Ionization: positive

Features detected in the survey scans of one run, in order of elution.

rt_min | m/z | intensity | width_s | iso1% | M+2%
13.81 | 381.240 | 2.8e1 | 6 | - | -
13.83 | 106.906 | 2.4e1 | 9 | - | -
13.83 | 177.053 | 7.6e1 | 30 | - | -
13.84 | 284.913 | 3.3e1 | 9 | - | -
13.84 | 613.474 | 2.6e1 | 10 | - | -
13.85 | 383.257 | 4.7e1 | 4 | - | -
13.85 | 649.411 | 3.1e1 | 4 | - | -
13.86 | 615.403 | 6.2e1 | 9 | - | -
13.86 | 634.409 | 4.8e1 | 10 | - | -
13.86 | 733.573 | 2.8e1 | 4 | - | -
13.86 | 317.207 | 2.7e1 | 7 | - | -
13.87 | 617.417 | 6.2e1 | 10 | - | -
13.89 | 631.396 | 2.6e1 | 9 | - | -
13.89 | 140.992 | 7.6e1 | 13 | - | -
13.89 | 383.251 | 3.6e1 | 10 | - | -
13.89 | 284.910 | 3.2e1 | 21 | - | -
13.90 | 145.958 | 5.4e1 | 6 | - | -
13.90 | 738.509 | 2.3e1 | 10 | - | -
13.91 | 297.081 | 2.4e1 | 4 | - | -
13.93 | 142.989 | 3.0e1 | 6 | - | -
13.94 | 671.282 | 2.6e1 | 5 | - | -
13.94 | 182.964 | 8.7e1 | 4 | - | -
13.94 | 392.274 | 3.1e1 | 6 | - | -
13.95 | 391.281 | 3.7e1 | 4 | - | -
13.97 | 328.265 | 3.0e1 | 7 | - | -
13.98 | 147.935 | 1.0e2 | 5 | - | -
13.98 | 615.413 | 5.8e1 | 8 | - | -
13.98 | 245.880 | 5.1e1 | 6 | - | -
13.98 | 614.481 | 2.7e1 | 16 | - | -
13.98 | 106.907 | 2.6e1 | 5 | - | -
13.99 | 657.285 | 2.5e1 | 8 | - | -
14.00 | 181.122 | 2.6e1 | 18 | - | -
14.03 | 245.882 | 5.0e1 | 4 | - | -
14.04 | 399.307 | 4.6e1 | 14 | - | -
14.04 | 336.150 | 2.5e1 | 5 | - | -
14.05 | 570.479 | 3.1e1 | 5 | - | -
14.05 | 112.517 | 2.7e1 | 6 | - | -
14.07 | 297.084 | 2.3e1 | 5 | - | -
14.08 | 443.326 | 3.2e1 | 6 | - | -
14.09 | 243.882 | 9.7e1 | 8 | 18 | -
